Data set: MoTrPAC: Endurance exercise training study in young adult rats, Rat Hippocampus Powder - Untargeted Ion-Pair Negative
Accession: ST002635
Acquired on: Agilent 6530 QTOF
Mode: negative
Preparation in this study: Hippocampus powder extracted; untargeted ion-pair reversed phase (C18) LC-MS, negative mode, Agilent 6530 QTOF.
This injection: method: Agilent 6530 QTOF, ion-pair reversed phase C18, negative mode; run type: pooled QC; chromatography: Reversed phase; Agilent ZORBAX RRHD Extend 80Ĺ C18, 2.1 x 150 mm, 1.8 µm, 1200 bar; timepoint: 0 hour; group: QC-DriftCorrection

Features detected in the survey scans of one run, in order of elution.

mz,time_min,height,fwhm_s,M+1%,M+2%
835.931,5.94,1.1e3,4,-,-
541.789,5.95,5.1e3,4,-,-
680.045,5.95,4.7e3,5,15,-
820.966,5.95,3.4e3,8,-,-
888.632,5.95,3.3e3,3,-,-
443.813,5.95,2.6e3,4,-,-
635.773,5.95,2.1e3,4,-,-
790.654,5.95,1.7e3,4,-,-
625.013,5.95,1.7e3,5,-,-
343.021,5.95,1.6e3,4,-,-
857.701,5.95,1.3e3,7,-,-
446.820,5.95,1.1e3,7,-,-
1017.969,5.95,1.1e3,5,-,-
684.832,5.97,2.9e3,4,-,-
196.951,5.97,1.9e3,4,-,-
608.837,5.97,1.6e3,5,-,-
216.928,5.97,1.3e3,11,-,-
782.809,5.97,1.1e3,4,-,-
618.161,5.99,2.9e3,5,-,-
510.859,5.99,2.8e3,6,-,-
716.139,5.99,2.5e3,4,-,-
343.995,5.99,1.2e3,6,-,-
314.905,6.00,4.7e3,7,-,-
836.097,6.00,1.3e3,4,-,-
722.777,6.00,1.2e3,5,-,-
590.093,6.00,1.0e3,5,-,-
428.850,6.02,2.5e3,11,-,-
728.796,6.02,2.5e3,7,-,-
956.678,6.02,1.2e3,7,-,-
630.818,6.04,4.9e3,8,-,-
532.841,6.04,4.6e3,7,-,-
842.736,6.04,4.0e3,7,-,-
135.895,6.04,3.0e3,18,-,-
388.066,6.04,2.4e3,8,-,-
434.863,6.04,1.9e3,7,-,-
762.731,6.05,1.5e3,8,-,-
848.753,6.05,1.1e3,6,-,-
858.703,6.05,1.0e3,11,-,-
646.784,6.07,2.9e3,8,-,-
800.003,6.07,1.5e3,8,-,-
962.694,6.09,1.6e3,8,-,-
864.717,6.09,1.6e3,8,-,-
137.892,6.09,1.5e3,8,-,-
548.808,6.09,1.4e3,9,-,-
750.778,6.10,2.0e3,8,-,-
766.744,6.10,1.3e3,10,-,-
652.799,6.12,1.8e3,8,-,-
553.139,6.12,1.6e3,5,-,-
124.992,6.15,3.1e3,5,-,-
574.934,6.20,1.8e3,7,-,-
70.947,6.20,1.4e3,8,-,-
808.835,6.20,1.2e3,7,-,-
476.958,6.22,3.0e3,7,-,-
456.012,6.22,1.2e3,17,-,-
132.900,6.22,1.2e3,17,-,-
356.999,6.24,1.9e3,13,-,-
970.887,6.24,1.5e3,7,-,-
758.969,6.25,3.6e3,6,19,-
736.987,6.25,3.0e3,6,18,-
856.947,6.25,2.2e3,13,-,-
1018.999,6.25,2.0e3,11,24,17
850.928,6.25,1.8e3,5,-,-
1132.942,6.25,1.4e3,11,33,-
654.977,6.25,1.4e3,11,-,-
752.960,6.25,1.3e3,10,-,-
155.866,6.25,1.2e3,9,-,-
590.901,6.25,1.0e3,11,-,-
921.022,6.27,3.5e3,7,-,-
378.980,6.27,2.1e3,8,-,-
153.868,6.27,2.0e3,16,-,-
660.991,6.27,1.8e3,6,-,-
878.927,6.27,1.7e3,5,-,-
872.914,6.27,1.6e3,9,-,-
596.917,6.27,1.4e3,8,-,-
1012.982,6.27,1.3e3,10,-,-
915.005,6.27,1.3e3,9,42,-
814.851,6.27,1.3e3,10,-,-
976.906,6.27,1.2e3,7,-,-
1138.957,6.27,1.2e3,6,-,-
774.935,6.27,1.2e3,11,-,-
716.881,6.27,1.2e3,5,-,-
1034.967,6.27,1.1e3,10,48,-
752.952,6.27,1.1e3,11,-,-
541.034,6.29,4.5e3,9,17,-
1061.093,6.29,4.5e3,6,39,17
779.080,6.29,3.8e3,6,19,-
899.039,6.29,2.3e3,7,20,19
1083.074,6.29,2.1e3,6,28,-
936.992,6.29,1.7e3,7,-,-
823.046,6.29,1.6e3,6,-,-
523.100,6.29,1.3e3,4,-,-
1181.051,6.29,1.3e3,11,41,-
1040.982,6.29,1.3e3,7,35,-
255.232,6.30,2.1e3,5,-,-
1175.033,6.30,1.1e3,10,-,-
197.808,6.35,1.2e3,4,-,-
640.014,6.37,1.3e3,13,-,-
477.033,6.39,1.4e3,10,-,-
358.947,6.42,1.4e3,9,-,-
243.966,6.42,1.3e3,8,-,-
243.968,6.45,1.1e3,10,-,-
406.318,6.49,1.9e3,7,-,-
89.025,6.50,5.1e3,13,-,-
419.048,6.50,2.8e3,8,-,-
425.066,6.50,1.4e3,9,-,-
389.037,6.50,1.2e3,10,-,-
307.035,6.52,1.1e3,6,-,-
489.042,6.54,2.6e3,9,18,-
322.114,6.54,1.7e3,4,-,-
255.233,6.54,1.7e3,15,-,-
341.024,6.54,1.3e3,6,-,-
359.028,6.54,1.2e3,10,-,-
201.038,6.55,1.6e3,13,-,-
426.995,6.55,1.3e3,11,-,-
444.963,6.55,1.0e3,9,-,-
371.036,6.57,1.5e3,10,-,-
459.029,6.57,1.3e3,6,-,-
229.011,6.57,1.3e3,10,-,-
483.045,6.57,1.2e3,10,-,-
328.937,6.57,1.1e3,9,-,-
283.264,6.59,1.9e3,22,26,-
549.062,6.60,2.3e3,9,-,-
289.033,6.60,2.2e3,7,-,-
579.073,6.60,1.5e3,9,-,-
601.055,6.60,1.2e3,6,-,-
59.014,6.62,2.3e3,6,-,-
476.963,6.62,1.0e3,9,-,-
543.095,6.64,1.2e3,7,-,-
358.948,6.64,1.1e3,8,-,-
430.040,6.64,1.0e3,4,-,-
116.928,6.65,2.4e3,7,-,-
130.944,6.65,2.0e3,9,-,-
485.094,6.65,1.4e3,5,-,-
203.083,6.67,2.2e3,7,-,-
1037.936,6.67,1.5e3,14,-,-
361.072,6.67,1.2e3,6,-,-
135.030,6.69,2.1e3,8,-,-
146.045,6.69,1.3e3,7,-,-
96.970,6.70,2.0e3,16,-,-
455.079,6.70,1.4e3,7,-,-
582.936,6.70,1.3e3,8,-,-
647.012,6.72,1.9e3,9,-,-
491.057,6.72,1.5e3,4,-,-
744.985,6.72,1.5e3,10,-,-
550.997,6.72,1.4e3,6,-,-
872.951,6.72,1.3e3,10,-,-
1036.956,6.72,1.3e3,7,-,-
723.008,6.72,1.2e3,6,-,-
1158.910,6.72,1.2e3,7,-,-
461.045,6.72,1.1e3,12,-,-
776.929,6.72,1.1e3,8,-,-
397.079,6.72,1.0e3,5,-,-
259.023,6.74,4.9e3,10,-,-
453.018,6.74,2.8e3,8,-,-
484.959,6.74,2.3e3,7,-,-
948.947,6.74,1.8e3,10,-,-
1104.986,6.74,1.6e3,5,-,-
713.045,6.74,1.5e3,7,-,-
834.995,6.74,1.5e3,6,-,-
268.983,6.74,1.4e3,8,-,-
938.987,6.74,1.4e3,4,-,-
813.016,6.74,1.2e3,6,-,-
942.935,6.74,1.1e3,15,-,-
1056.924,6.74,1.1e3,6,-,-
1132.971,6.74,1.1e3,6,-,-
641.002,6.74,1.1e3,8,-,-
797.045,6.75,4.6e3,7,23,-
819.027,6.75,4.3e3,5,22,-
991.042,6.75,4.2e3,6,30,-
752.993,6.75,3.1e3,8,-,-
844.956,6.75,2.6e3,6,23,-
1194.999,6.75,2.4e3,6,-,-
822.971,6.75,2.3e3,7,-,-
672.942,6.75,2.2e3,7,-,-
574.970,6.75,1.9e3,8,-,-
917.000,6.75,1.8e3,8,63,-
946.988,6.75,1.7e3,6,28,-
1013.024,6.75,1.7e3,8,-,-
350.978,6.75,1.7e3,10,-,-
401.025,6.75,1.5e3,11,-,-
754.953,6.75,1.4e3,8,-,-
1128.954,6.75,1.3e3,5,-,-
1079.056,6.75,1.3e3,5,-,-
534.190,6.75,1.1e3,7,-,-
841.011,6.75,1.0e3,7,-,-
828.988,6.77,5.1e3,8,-,-
552.984,6.77,4.9e3,8,-,-
634.992,6.77,4.8e3,8,-,-
724.998,6.77,4.6e3,7,-,-
1016.967,6.77,3.7e3,7,35,-
1022.984,6.77,3.7e3,8,-,-
1112.989,6.77,3.6e3,8,-,-
656.975,6.77,3.5e3,8,-,-
746.979,6.77,2.9e3,7,28,21
386.985,6.77,2.9e3,8,-,-
1038.949,6.77,2.6e3,8,-,-
440.990,6.77,2.4e3,7,-,-
1185.037,6.77,2.3e3,5,-,-
1075.038,6.77,2.2e3,5,-,-
940.974,6.77,2.1e3,8,-,-
300.049,6.77,2.0e3,8,-,-
650.959,6.77,2.0e3,8,-,-
1110.993,6.77,1.9e3,6,-,-
1179.018,6.77,1.9e3,6,-,-
1001.003,6.77,1.8e3,5,-,-
1069.021,6.77,1.8e3,5,-,-
936.963,6.77,1.7e3,5,-,-
1188.977,6.77,1.7e3,8,-,-
742.967,6.77,1.7e3,9,-,-
1007.008,6.77,1.5e3,5,-,-
1130.959,6.77,1.5e3,5,-,-
1108.980,6.77,1.4e3,6,-,-
488.971,6.77,1.4e3,7,-,-
572.955,6.77,1.2e3,4,-,-
478.946,6.77,1.2e3,7,-,-
985.023,6.77,1.2e3,5,-,-
1142.941,6.77,1.1e3,10,-,-
964.916,6.77,1.1e3,16,-,-
1024.981,6.77,1.0e3,5,-,-
925.005,6.79,5.1e3,7,24,-
1091.004,6.79,5.1e3,5,69,23
897.009,6.79,3.1e3,6,-,-
850.970,6.79,3.1e3,8,-,-
570.953,6.79,2.3e3,6,-,-
666.062,6.79,1.8e3,8,-,-
1119.002,6.79,1.7e3,8,51,-
1136.929,6.79,1.6e3,6,-,-
1134.966,6.79,1.5e3,7,-,-
1114.964,6.79,1.3e3,9,-,-
482.102,6.79,1.3e3,6,-,-
1051.948,6.79,1.2e3,21,-,-
1060.933,6.79,1.2e3,9,-,-
496.918,6.79,1.2e3,7,-,-
570.282,6.79,1.0e3,6,-,-
78.960,6.80,4.7e3,9,-,-
485.014,6.80,2.0e3,5,-,-
398.941,6.80,1.9e3,8,-,-
492.983,6.80,1.4e3,7,-,-
580.984,6.80,1.4e3,10,-,-
678.957,6.80,1.4e3,8,-,-
768.962,6.80,1.1e3,8,-,-
389.097,6.82,5.2e3,4,-,-
477.016,6.82,2.1e3,9,-,-
866.939,6.82,2.0e3,11,-,-
502.987,6.82,1.5e3,6,-,-
1196.002,6.82,1.0e3,6,-,-
1054.062,6.84,2.4e3,3,-,-
330.974,6.84,1.5e3,6,-,-
1032.073,6.84,1.4e3,6,-,-
1001.994,6.87,4.4e3,8,40,-
926.966,6.87,4.0e3,6,-,-
994.980,6.87,2.9e3,6,-,-
567.019,6.87,1.9e3,8,-,-
905.993,6.87,1.7e3,7,-,-
1170.597,6.89,4.5e3,3,-,-
1159.608,6.89,4.0e3,5,93,-
999.985,6.89,3.7e3,7,-,-
748.967,6.89,3.6e3,5,-,-
986.034,6.89,3.3e3,7,41,34
653.009,6.89,3.2e3,5,-,-
1172.092,6.89,2.9e3,4,41,-
944.076,6.89,2.8e3,6,-,-
143.024,6.89,2.5e3,5,-,-
980.864,6.89,2.4e3,5,-,-
737.925,6.89,2.2e3,5,-,-
1153.045,6.89,2.0e3,9,-,-
1172.590,6.89,1.8e3,4,-,-
1131.032,6.89,1.6e3,7,-,-
1189.562,6.89,1.6e3,5,81,-
1103.577,6.89,1.6e3,4,-,-
1066.560,6.89,1.4e3,4,-,-
766.941,6.89,1.3e3,5,-,-
228.064,6.89,1.3e3,5,-,-
1149.984,6.89,1.1e3,6,-,-
1019.967,6.89,1.1e3,11,-,-
1122.592,6.90,3.1e3,5,109,-
740.923,6.90,3.0e3,5,-,-
1084.605,6.90,3.0e3,5,106,-
735.002,6.90,2.7e3,5,-,-
738.924,6.90,2.7e3,5,68,-
1133.582,6.90,2.6e3,5,141,-
665.970,6.90,2.4e3,5,64,-
1093.085,6.90,2.2e3,6,-,-
920.098,6.90,2.1e3,5,-,-
1144.575,6.90,2.0e3,5,-,-
387.939,6.90,2.0e3,5,-,-
734.929,6.90,2.0e3,5,-,-
385.942,6.90,1.8e3,4,-,-
1096.094,6.90,1.6e3,4,-,-
361.938,6.90,1.6e3,5,-,-
736.925,6.90,1.5e3,5,-,-
1145.071,6.90,1.3e3,5,-,-
1179.078,6.90,1.3e3,7,-,-
498.024,6.92,4.8e3,5,24,-
1073.615,6.92,4.1e3,5,96,-
190.989,6.92,3.6e3,5,-,-
690.951,6.92,2.4e3,5,-,-
742.923,6.92,1.7e3,5,-,-
288.021,6.92,1.7e3,5,-,-
254.039,6.92,1.7e3,5,-,-
1018.061,6.92,1.5e3,6,-,-
1042.036,6.92,1.1e3,5,-,-
1040.037,6.94,3.7e3,5,-,-
608.039,6.94,2.3e3,5,-,-
1152.038,6.94,1.9e3,8,-,-
667.025,6.94,1.8e3,5,-,-
404.989,6.94,1.8e3,5,-,-
1141.585,6.94,1.5e3,4,73,-
611.047,6.94,1.5e3,5,-,-
729.997,6.94,1.3e3,10,-,-
1096.944,6.94,1.1e3,5,-,-
897.078,6.99,4.0e3,4,-,-
448.113,7.00,2.6e3,3,-,-
813.978,7.00,2.4e3,4,-,-
629.117,7.00,1.9e3,3,-,-
171.006,7.00,1.9e3,14,-,-
1051.948,7.00,1.9e3,20,-,-
708.003,7.00,1.8e3,6,-,-
933.939,7.00,1.6e3,4,-,-
1001.068,7.00,1.6e3,6,-,-
874.000,7.00,1.3e3,4,-,-
719.955,7.00,1.2e3,6,-,-
446.099,7.02,5.1e3,5,22,-
110.986,7.02,4.9e3,8,-,-
1031.991,7.02,3.7e3,6,-,-
356.953,7.02,3.6e3,5,-,-
490.929,7.02,3.5e3,7,-,-
484.912,7.02,3.1e3,5,-,-
596.904,7.02,2.5e3,5,-,-
618.887,7.02,1.9e3,6,-,-
730.880,7.02,1.9e3,4,-,-
805.980,7.02,1.7e3,6,-,-
416.974,7.02,1.5e3,7,-,-
304.982,7.02,1.4e3,9,-,-
468.948,7.02,1.3e3,3,-,-
752.860,7.02,1.2e3,5,-,-
969.937,7.02,1.2e3,4,-,-
596.018,7.02,1.1e3,14,-,-
716.861,7.02,1.1e3,5,-,-
536.097,7.04,4.7e3,9,28,-
378.936,7.04,3.3e3,7,-,-
372.920,7.04,1.7e3,5,-,-
624.908,7.04,1.6e3,6,-,-
350.109,7.04,1.4e3,5,-,-
342.935,7.04,1.2e3,7,-,-
602.928,7.04,1.2e3,7,-,-
1067.918,7.04,1.1e3,4,-,-
222.979,7.05,2.2e3,8,-,-
512.911,7.05,2.1e3,9,-,-
506.896,7.05,1.8e3,9,-,-
476.913,7.05,1.6e3,7,-,-
610.890,7.05,1.5e3,6,-,-
364.918,7.05,1.2e3,8,-,-
640.870,7.05,1.1e3,6,-,-
722.880,7.05,1.1e3,7,-,-
550.947,7.07,1.7e3,7,-,-
438.958,7.07,1.6e3,10,-,-
496.963,7.09,1.6e3,8,-,-
955.973,7.09,1.6e3,13,-,-
341.005,7.09,1.4e3,9,-,-
459.030,7.09,1.2e3,14,-,-
229.012,7.10,3.9e3,15,-,-
474.975,7.10,2.0e3,5,-,-
96.970,7.10,1.9e3,21,-,-
362.986,7.10,1.9e3,6,-,-
482.942,7.10,1.2e3,4,-,-
372.958,7.12,1.6e3,6,-,-
1037.933,7.12,1.3e3,11,-,-
504.998,7.12,1.0e3,8,-,-
672.259,7.14,2.0e3,6,-,-
460.968,7.14,1.0e3,4,-,-
550.115,7.14,1.0e3,4,-,-
914.101,7.17,2.2e3,11,45,-
894.052,7.17,2.0e3,10,34,-
991.166,7.17,1.8e3,5,-,-
818.058,7.17,1.7e3,10,55,-
856.097,7.17,1.7e3,11,51,-
1028.027,7.17,1.5e3,4,-,-
1010.212,7.17,1.4e3,3,-,-
243.027,7.17,1.4e3,8,-,-
812.047,7.17,1.4e3,10,-,-
928.121,7.17,1.4e3,5,-,-
930.056,7.17,1.3e3,8,-,-
468.129,7.18,3.6e3,7,-,-
721.060,7.18,1.7e3,9,-,-
832.101,7.18,1.6e3,8,-,-
718.021,7.18,1.3e3,10,-,-
809.153,7.18,1.2e3,9,-,-
969.186,7.20,5.2e3,9,49,21
698.078,7.20,4.6e3,9,35,42
1016.140,7.20,3.0e3,8,-,-
1064.627,7.20,2.3e3,8,-,-
820.090,7.20,2.1e3,10,-,-
328.936,7.20,2.0e3,11,-,-
652.045,7.20,1.6e3,8,-,-
951.604,7.20,1.5e3,6,-,-
673.092,7.20,1.3e3,8,-,-
1131.238,7.20,1.1e3,4,-,-
576.031,7.22,4.8e3,8,23,41
963.156,7.22,4.4e3,8,37,-
